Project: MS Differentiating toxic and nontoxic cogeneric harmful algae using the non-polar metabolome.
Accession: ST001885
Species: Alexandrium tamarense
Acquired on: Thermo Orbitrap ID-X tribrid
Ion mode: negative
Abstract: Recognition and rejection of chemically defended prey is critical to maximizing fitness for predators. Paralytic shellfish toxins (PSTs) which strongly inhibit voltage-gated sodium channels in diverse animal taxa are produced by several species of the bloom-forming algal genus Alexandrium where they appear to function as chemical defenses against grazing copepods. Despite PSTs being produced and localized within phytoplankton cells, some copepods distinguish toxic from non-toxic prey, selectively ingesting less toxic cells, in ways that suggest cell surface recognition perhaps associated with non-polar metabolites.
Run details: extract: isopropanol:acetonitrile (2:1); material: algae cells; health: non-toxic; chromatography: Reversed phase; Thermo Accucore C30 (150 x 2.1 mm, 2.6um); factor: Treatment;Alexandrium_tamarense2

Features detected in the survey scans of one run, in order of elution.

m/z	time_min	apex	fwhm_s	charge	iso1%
719.532	6.45	5.5e5	4	1	37
725.499	6.45	4.4e5	4	1	43
722.594	6.45	4.2e5	4	1	55
761.703	6.45	2.8e5	12	1	54
1407.878	6.45	2.6e5	4	1	88
823.646	6.45	2.5e5	4	-	-
1237.007	6.45	2.4e5	2	-	-
824.649	6.45	2.4e5	3	-	-
1143.701	6.45	2.4e5	4	-	-
691.661	6.45	2.3e5	12	1	67
775.719	6.45	2.1e5	11	-	-
551.542	6.45	1.8e5	9	-	-
481.463	6.45	1.7e5	11	-	-
747.687	6.45	1.5e5	9	-	-
805.729	6.45	1.4e5	13	-	-
819.745	6.45	1.4e5	16	1	71
999.696	6.45	1.3e5	6	1	57
927.469	6.46	9.1e5	4	1	54
613.504	6.46	7.3e5	2	1	34
1236.021	6.46	3.7e5	4	1	93
1262.019	6.46	3.6e5	3	-	-
975.682	6.46	2.9e5	4	1	58
667.878	6.46	2.1e5	4	-	-
1208.028	6.46	2.0e5	3	1	83
1307.848	6.46	1.9e5	4	1	60
877.684	6.46	1.9e5	6	-	-
719.583	6.47	7.7e5	3	1	42
901.693	6.47	7.7e5	5	1	59
1001.506	6.47	4.6e5	5	1	61
677.645	6.47	3.0e5	6	1	36
973.666	6.47	2.3e5	3	1	55
1455.912	6.47	2.2e5	3	1	110
849.662	6.47	2.1e5	4	-	-
467.448	6.47	1.5e5	10	-	-
919.689	6.47	1.5e5	7	1	68
751.515	6.48	3.8e5	7	1	43
869.688	6.48	3.7e5	8	1	62
1101.729	6.48	3.3e5	4	1	80
743.677	6.48	3.2e5	4	1	45
747.724	6.48	3.0e5	9	1	47
647.634	6.48	2.9e5	11	-	-
1047.715	6.48	2.7e5	3	1	53
543.504	6.48	2.6e5	3	-	-
826.665	6.48	2.5e5	7	-	-
629.491	6.48	2.3e5	3	1	39
713.528	6.48	1.7e5	6	1	49
609.557	6.48	1.4e5	8	1	55
1003.713	6.48	1.3e5	4	1	57
1234.044	6.49	3.5e5	4	1	74
745.708	6.49	3.3e5	10	1	56
248.961	6.49	2.9e5	6	-	-
755.539	6.49	2.7e5	4	-	-
619.567	6.49	2.5e5	8	1	60
789.734	6.49	1.8e5	11	1	57
174.956	6.49	1.6e5	17	-	-
579.535	6.49	1.5e5	8	-	-
925.693	6.50	8.7e5	7	-	-
705.677	6.50	8.7e5	13	1	47
1288.036	6.50	4.0e5	4	1	79
1262.037	6.50	3.7e5	4	1	94
745.599	6.50	2.5e5	4	1	65
1062.065	6.50	2.3e5	4	1	80
756.542	6.50	2.2e5	3	-	-
851.677	6.50	2.0e5	5	1	65
895.704	6.50	1.9e5	8	-	-
723.578	6.50	1.5e5	4	1	69
808.578	6.50	1.4e5	6	-	-
825.641	6.51	4.8e5	3	1	50
877.608	6.51	3.8e5	4	1	52
779.616	6.51	3.7e5	3	-	-
927.699	6.51	1.8e5	7	-	-
648.638	6.51	1.8e5	7	-	-
713.557	6.51	1.5e5	3	-	-
987.490	6.52	5.3e5	4	1	68
809.575	6.52	4.5e5	5	1	54
665.536	6.52	2.4e5	3	-	-
1103.744	6.52	2.2e5	4	1	70
749.703	6.52	1.8e5	12	1	63
955.545	6.52	1.6e5	4	-	-
945.704	6.52	1.4e5	8	1	62
709.543	6.53	7.7e5	4	1	43
951.709	6.53	6.4e5	4	1	62
791.583	6.53	5.4e5	3	1	60
801.662	6.53	5.3e5	4	1	59
825.662	6.53	4.8e5	7	-	-
1099.743	6.53	3.3e5	6	1	74
1084.729	6.53	2.9e5	4	1	91
955.725	6.53	2.6e5	4	1	46
921.704	6.53	1.8e5	7	1	70
715.573	6.53	1.8e5	4	1	60
689.536	6.53	1.6e5	2	-	-
947.720	6.53	1.5e5	7	-	-
948.723	6.53	1.4e5	6	-	-
1363.936	6.53	1.4e5	3	1	81
885.683	6.54	4.0e5	3	1	60
708.547	6.54	2.3e5	4	-	-
960.641	6.54	2.1e5	3	-	-
1099.713	6.54	1.6e5	3	1	45
961.638	6.55	7.3e5	3	1	59
926.697	6.55	5.7e5	8	-	-
